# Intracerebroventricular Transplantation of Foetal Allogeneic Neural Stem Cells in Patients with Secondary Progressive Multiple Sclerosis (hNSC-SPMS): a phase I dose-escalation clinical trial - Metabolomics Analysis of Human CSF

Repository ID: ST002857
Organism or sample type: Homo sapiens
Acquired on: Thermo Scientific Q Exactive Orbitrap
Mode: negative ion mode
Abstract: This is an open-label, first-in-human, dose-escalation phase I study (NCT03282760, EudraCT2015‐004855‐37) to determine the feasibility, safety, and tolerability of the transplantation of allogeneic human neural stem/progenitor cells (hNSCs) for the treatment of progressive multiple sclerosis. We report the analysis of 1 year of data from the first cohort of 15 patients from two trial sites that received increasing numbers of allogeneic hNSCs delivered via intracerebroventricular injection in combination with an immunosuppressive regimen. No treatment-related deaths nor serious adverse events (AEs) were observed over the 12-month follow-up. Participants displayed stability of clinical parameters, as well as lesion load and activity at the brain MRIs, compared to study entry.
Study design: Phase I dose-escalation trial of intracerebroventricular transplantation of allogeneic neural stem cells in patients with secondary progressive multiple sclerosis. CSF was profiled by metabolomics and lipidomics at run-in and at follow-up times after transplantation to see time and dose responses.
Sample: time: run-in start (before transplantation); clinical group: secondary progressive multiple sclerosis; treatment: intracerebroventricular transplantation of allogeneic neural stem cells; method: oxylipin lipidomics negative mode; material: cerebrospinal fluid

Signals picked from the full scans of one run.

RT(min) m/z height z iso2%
0.28 419.0512 2.2e4 - -
0.29 207.1246 2.2e4 - -
0.30 146.9224 1.2e5 - -
0.30 285.9273 2.2e4 - -
0.30 315.0587 2.2e4 - -
0.30 239.1399 2.0e4 - -
0.30 225.0013 1.9e4 - -
0.31 275.9060 2.3e4 - -
0.31 261.8511 2.0e4 - -
0.32 279.9076 2.1e4 - -
0.32 273.1359 2.0e4 - -
0.32 102.9322 1.9e4 - -
0.33 201.1127 2.3e4 - -
0.34 251.1150 3.1e4 - -
0.36 237.0991 3.2e4 - -
0.36 225.0013 2.3e4 - -
0.36 135.0290 2.2e4 - -
0.36 248.1153 2.1e4 - -
0.36 372.0654 2.1e4 - -
0.36 163.0505 4.3e4 - -
0.36 213.0776 3.7e4 - -
0.36 101.0231 2.5e4 - -
0.36 256.1205 2.4e4 - -
0.36 144.9423 2.1e4 - -
0.37 186.0778 6.3e4 - -
0.37 184.0721 2.2e4 - -
0.37 272.1158 1.9e4 - -
0.38 172.0508 4.7e4 - -
0.38 140.0342 2.3e4 - -
0.38 134.0349 2.9e5 - -
0.38 163.0616 2.5e5 - -
0.38 119.0238 1.1e5 - -
0.38 149.0346 5.1e4 - -
0.38 135.0189 4.0e4 - -
0.38 169.0510 3.2e4 - -
0.38 194.0564 3.0e4 - -
0.38 162.0300 3.0e4 - -
0.38 181.0611 2.8e4 - -
0.38 170.0563 2.5e4 - -
0.38 139.0614 2.3e4 - -
0.38 118.9315 2.1e4 - -
0.39 137.0345 1.4e5 - -
0.39 159.0668 1.4e5 - -
0.39 174.0772 3.0e4 - -
0.39 167.0565 2.9e4 - -
0.39 137.0538 2.2e4 - -
0.39 124.0585 1.9e4 - -
0.39 155.0704 1.9e4 - -
0.40 146.0350 1.0e5 - -
0.40 217.0726 4.4e4 - -
0.40 190.0728 4.3e4 - -
0.40 137.0457 4.0e4 - -
0.40 260.1154 3.2e4 - -
0.40 108.0554 3.0e4 - -
0.40 209.0674 3.0e4 - -
0.40 242.1045 3.0e4 - -
0.40 240.0889 2.9e4 - -
0.40 158.0460 2.5e4 - -
0.40 257.1758 2.1e4 - -
0.40 199.0722 2.1e4 - -
0.40 122.0348 3.0e5 - -
0.40 175.0617 1.7e5 - -
0.40 121.0507 1.6e5 - -
0.40 157.0511 1.4e5 - -
0.40 133.0509 1.4e5 - -
0.40 189.0775 1.3e5 - -
0.40 160.0507 1.3e5 - -
0.40 152.0455 1.2e5 - -
0.40 161.0459 8.3e4 - -
0.40 113.0344 8.3e4 - -
0.40 173.0461 7.8e4 - -
0.40 123.0188 7.3e4 - -
0.40 150.0299 6.5e4 - -
0.40 172.0620 6.4e4 - -
0.40 176.0458 5.9e4 - -
0.40 207.0883 4.9e4 - -
0.40 231.0884 3.6e4 - -
0.40 129.0294 3.5e4 - -
0.40 227.0935 3.1e4 - -
0.40 200.0934 3.0e4 - -
0.40 205.9623 2.9e4 - -
0.40 226.0731 2.8e4 - -
0.40 218.0679 2.7e4 - -
0.40 230.0680 2.7e4 - -
0.40 160.0618 2.6e4 - -
0.40 221.0677 2.4e4 - -
0.40 161.9723 2.4e4 - -
0.40 170.0716 2.2e4 - -
0.40 223.0834 2.0e4 - -
0.41 136.0505 2.9e5 - -
0.41 119.0337 1.9e5 - -
0.41 131.0353 1.7e5 - -
0.41 147.0666 1.3e5 - -
0.41 187.0618 1.1e5 - -
0.41 140.0455 1.1e5 - -
0.41 202.0729 8.1e4 - -
0.41 201.0776 8.0e4 - -
0.41 205.0726 7.6e4 - -
0.41 193.0725 7.0e4 - -
0.41 198.0780 4.5e4 - -
0.41 183.0668 4.2e4 - -
0.41 232.0838 4.0e4 - -
0.41 203.0569 3.9e4 - -
0.41 230.1044 3.7e4 - -
0.41 188.0571 3.5e4 - -
0.41 208.0723 3.3e4 - -
0.41 244.0840 2.8e4 - -
0.41 180.0408 2.7e4 - -
0.41 177.0410 2.7e4 - -
0.41 131.0431 2.7e4 - -
0.41 185.0462 2.7e4 - -
0.41 249.0994 2.6e4 - -
0.41 225.0887 2.5e4 - -
0.41 229.0840 2.5e4 - -
0.41 159.0556 2.3e4 - -
0.41 196.0621 2.3e4 - -
0.41 206.0678 2.2e4 - -
0.42 107.0350 1.5e5 - -
0.42 171.0668 1.3e5 - -
0.42 149.0458 1.2e5 - -
0.42 164.0457 1.1e5 - -
0.42 144.0556 1.0e5 - -
0.42 107.0431 1.0e5 - -
0.42 179.0567 6.8e4 - -
0.42 141.0295 6.7e4 - -
0.42 191.0568 6.3e4 - -
0.42 216.0887 6.1e4 - -
0.42 214.0731 5.8e4 - -
0.42 142.0400 5.7e4 - -
0.42 228.0888 5.0e4 - -
0.42 190.0616 4.7e4 - -
0.42 182.0564 4.0e4 - -
0.42 199.0620 4.0e4 - -
0.42 168.0405 3.4e4 - -
0.42 116.0341 3.2e4 - -
0.42 246.0996 3.2e4 - -
0.42 153.0296 3.1e4 - -
0.42 210.0780 2.9e4 - -
0.42 220.0837 2.8e4 - -
0.42 159.0303 2.6e4 - -
0.42 234.0995 2.5e4 - -
0.42 258.0998 2.5e4 - -
0.42 176.0569 2.5e4 - -
0.42 200.0573 2.4e4 - -
0.42 133.0589 2.4e4 - -
0.42 188.0459 2.3e4 - -
0.42 241.0838 2.3e4 - -
0.42 132.0192 2.3e4 - -
0.42 135.0383 2.2e4 - -
0.42 155.0355 2.2e4 - -
0.42 166.0613 1.1e5 - -
0.42 111.0187 9.3e4 - -
0.42 138.0298 6.2e4 - -
0.42 126.0297 6.0e4 - -
0.42 158.0351 4.2e4 - -
0.42 104.0421 4.1e4 - -
0.42 212.0936 3.0e4 - -
0.42 117.0446 2.9e4 - -
0.42 167.0455 2.9e4 - -
0.42 184.0620 2.9e4 - -
0.42 155.9018 2.4e4 - -
0.42 135.0301 2.3e4 - -
0.43 145.0511 1.9e5 - -
0.43 178.0614 8.7e4 - -
0.43 204.0886 4.0e4 - -
0.43 135.0665 3.5e4 - -
0.43 143.0353 3.0e4 - -
0.43 213.0882 2.8e4 - -
0.43 147.0303 2.8e4 - -
0.43 115.0289 2.4e4 - -
0.44 118.0398 1.2e5 - -
0.44 156.0558 5.4e4 - -
0.44 196.0722 3.2e4 - -
0.44 218.1043 3.1e4 - -
0.44 195.0882 2.9e4 - -
0.44 162.0776 2.6e4 - -
0.44 187.1333 2.2e4 - -
0.44 732.1778 2.0e4 - -
0.44 186.0666 2.9e4 - -
0.44 235.0834 2.4e4 - -
0.44 201.0878 2.0e4 - -
0.46 274.1313 2.6e4 - -
0.46 744.1408 2.2e4 - -
0.46 163.9405 2.1e4 - -
0.46 181.0723 2.9e4 - -
0.46 161.9723 2.4e4 - -
0.46 250.1197 2.2e4 - -
0.47 263.1152 2.6e4 - -
0.47 140.0580 2.6e4 - -
0.47 218.9468 2.5e4 - -
0.47 173.0713 2.0e4 - -
0.47 297.9009 1.9e4 - -
0.47 204.9930 1.9e4 - -
0.48 122.0599 2.1e4 - -
0.48 103.0136 2.1e4 - -
0.49 112.0503 2.9e4 - -
0.49 238.1196 2.3e4 - -
0.49 211.1084 2.3e4 - -
0.49 225.8971 2.0e4 - -
0.49 209.1040 3.1e4 - -
0.49 315.0417 2.0e4 - -
0.49 104.9266 2.0e4 - -
0.50 195.1133 3.0e4 - -
0.50 223.1197 2.8e4 - -
0.50 207.1246 2.0e4 - -
0.50 114.0741 1.9e4 - -
0.51 244.1203 2.9e4 - -
0.51 234.1246 3.3e4 - -
0.51 132.0655 2.7e4 - -
0.52 176.0921 3.5e4 - -
0.52 139.0866 2.6e4 - -
0.52 134.8640 2.5e4 - -
0.53 302.9297 8.2e4 - -
0.53 236.1403 4.1e4 - -
0.53 261.0468 3.7e4 - -
0.53 300.9727 3.4e4 - -
0.53 189.0075 2.8e4 - -
0.54 276.9140 1.9e5 - -
0.54 290.9343 1.4e5 - -
0.54 150.9459 1.3e5 - -
0.54 418.8900 1.2e5 1 -
0.54 286.9575 7.6e4 - -
0.54 516.8973 7.2e4 - -
0.54 286.9929 6.4e4 - -
0.54 278.9079 6.0e4 - -
0.54 200.9887 5.6e4 - -
0.54 294.8800 5.5e4 - -
0.54 185.0300 4.5e4 - -
0.54 248.9189 4.4e4 - -
0.54 330.9752 4.0e4 - -
0.54 434.8672 3.9e4 - -
0.54 260.9419 3.9e4 - -
0.54 400.9380 3.1e4 - -
0.54 680.0572 3.0e4 - -
0.54 248.1405 3.0e4 - -
0.54 518.8947 2.9e4 - -
0.54 212.0048 2.8e4 - -
0.54 166.0864 2.4e4 - -
0.54 402.9170 3.1e5 1 28
0.54 421.8880 8.4e4 - -
0.54 294.9464 7.1e4 - -
0.54 154.9827 6.2e4 - -
0.54 243.0360 4.3e4 - -
0.54 260.9191 4.1e4 - -
0.54 376.9104 4.1e4 - -
0.54 331.0013 4.1e4 - -
0.54 308.8863 3.9e4 - -
0.54 247.0310 3.7e4 - -
0.54 175.9587 3.5e4 - -
0.54 598.0075 3.5e4 - -
0.54 205.0019 3.3e4 - -
0.54 534.8695 3.3e4 - -
0.54 172.9933 3.2e4 - -
0.54 330.9491 3.0e4 - -
0.54 266.8854 2.7e4 - -
0.55 131.9833 2.7e5 1 -
0.55 129.0032 1.9e5 - -
0.55 358.9447 1.2e5 - -
0.55 472.9249 1.0e5 1 57
0.55 255.9801 9.7e4 - -
0.55 278.9249 9.2e4 - -
0.55 501.9214 8.5e4 - -
0.55 606.0386 7.1e4 1 -
0.55 234.9349 6.7e4 - -
0.55 385.9617 6.5e4 - -
0.55 390.9170 6.2e4 - -
0.55 269.9595 6.1e4 - -
0.55 316.9854 5.9e4 - -
0.55 314.9699 5.8e4 - -
0.55 146.9695 5.7e4 - -
0.55 142.9826 5.6e4 - -
0.55 458.8695 5.1e4 - -
0.55 426.9188 5.0e4 - -
0.55 122.9509 4.8e4 - -
0.55 247.9111 4.7e4 - -
0.55 517.8992 4.6e4 - -
0.55 289.9233 4.3e4 - -
0.55 216.9950 3.5e4 - -
0.55 260.9510 3.3e4 - -
0.55 461.8678 3.1e4 - -
0.55 381.0536 3.1e4 - -
0.55 427.9200 2.7e4 - -
0.56 322.9415 2.6e5 1 29
0.56 114.9873 2.4e5 1 15
0.56 284.9955 2.3e5 1 -
0.56 307.9072 2.1e5 - -
0.56 164.9341 1.8e5 - -
0.56 389.8868 1.6e5 - -
0.56 120.9535 1.5e5 - -
0.56 384.9603 1.4e5 - -
0.56 136.9390 1.4e5 - -
0.56 276.9541 1.1e5 - -
0.56 164.9436 1.0e5 - -
0.56 126.9875 9.3e4 - -
0.56 502.9176 9.2e4 1 -
0.56 420.8890 8.3e4 - -
0.56 139.9829 8.1e4 - -
0.56 184.9027 8.0e4 - -
0.56 263.9175 7.9e4 - -
0.56 529.0909 7.9e4 - -
0.56 256.9640 7.1e4 - -
0.56 360.9416 6.4e4 - -
0.56 361.8918 6.1e4 - -
0.56 308.9055 6.1e4 - -
0.56 398.9757 5.8e4 - -
0.56 243.9799 5.7e4 - -
0.56 359.9457 5.7e4 - -
0.56 253.9644 5.6e4 - -
0.56 280.9126 5.5e4 - -
0.56 305.9274 5.4e4 - -
0.56 422.8871 5.0e4 - -
0.56 197.0049 4.6e4 - -
0.56 298.8841 4.5e4 - -
0.56 369.9603 4.3e4 - -
0.56 229.0203 4.0e4 - -
0.56 273.9112 3.9e4 - -
0.56 503.8673 3.9e4 - -
0.56 143.0190 3.9e4 - -
0.56 313.9220 3.7e4 - -
0.56 257.9776 3.5e4 - -
0.56 531.0892 3.3e4 - -
0.56 643.0719 3.2e4 - -
0.56 210.9497 3.0e4 - -
0.56 207.1134 3.0e4 - -
0.56 262.9303 2.9e5 1 59
0.56 148.9487 2.9e5 1 -
0.56 203.0043 2.3e5 - -
0.56 217.0201 1.5e5 - -
0.56 208.9606 1.2e5 - -
0.56 278.9151 1.1e5 - -
0.56 216.9689 1.0e5 - -
0.56 155.9779 9.0e4 - -
0.56 231.9161 8.3e4 - -
0.56 102.9874 6.7e4 - -
0.56 289.9493 6.3e4 - -
0.56 452.9476 5.2e4 - -
0.56 265.8774 4.1e4 - -
0.56 391.8833 4.0e4 - -
0.56 401.9505 3.6e4 - -
0.56 168.9985 3.6e4 - -
0.56 415.8749 3.5e4 - -
0.57 426.9319 1.2e5 1 -
0.57 380.9266 9.3e4 - -
0.57 457.8745 7.7e4 - -
0.57 338.9673 7.0e4 - -
0.57 470.9044 6.6e4 - -
0.57 279.9119 6.4e4 - -
0.57 412.8765 5.7e4 - -
0.57 344.9234 4.6e4 - -
0.57 230.1509 4.2e4 - -
0.57 175.9679 4.1e4 - -
0.57 380.9388 1.2e5 - -
0.57 232.9231 1.0e5 - -
0.57 343.8936 9.8e4 - -
0.57 285.0077 8.7e4 - -
0.57 232.9315 7.4e4 - -
0.57 356.9241 7.0e4 - -
0.57 159.1867 5.1e4 - -
0.58 680.8836 3.1e5 1 26
0.58 411.8808 1.5e5 - -
0.58 292.9744 1.5e5 - -
0.58 270.9921 1.4e5 - -
0.58 406.9670 1.3e5 - -
0.58 297.9005 1.2e5 - -
0.58 193.9259 1.1e5 - -
0.58 360.9617 8.2e4 - -
0.58 173.0298 5.1e4 - -
0.58 255.1351 3.3e4 - -
0.59 171.0265 3.1e5 - -
0.59 365.8879 2.3e5 - -
0.59 748.8705 2.0e5 - -
0.59 326.9032 2.0e5 - -
0.59 329.9015 2.0e5 - -
0.59 254.9262 1.4e5 - -
0.59 258.9157 1.2e5 - -
0.59 328.9037 1.2e5 - -
0.59 322.9137 1.0e5 - -
0.59 261.9140 1.0e5 - -
0.59 465.8759 9.5e4 - -
0.59 598.8527 9.4e4 - -
0.59 530.8656 8.3e4 - -
0.59 464.8777 7.7e4 - -
0.59 398.8859 7.5e4 - -
0.59 734.8290 7.2e4 - -
0.59 129.9745 7.1e4 - -
0.59 342.8727 7.1e4 - -
0.59 420.9827 6.9e4 - -
0.59 154.9950 6.8e4 - -
0.59 196.9712 6.5e4 - -
0.59 532.8667 6.2e4 - -
0.59 142.9949 6.2e4 - -
0.59 371.9009 6.1e4 - -
0.59 171.0014 5.5e4 - -
0.59 336.9418 4.6e4 - -
0.59 330.8991 4.6e4 - -
0.59 292.9868 2.6e5 - -
0.59 496.9496 2.6e5 - -
0.59 396.8908 2.0e5 - -
0.59 374.9895 1.8e5 - -
0.59 307.0024 1.7e5 - -
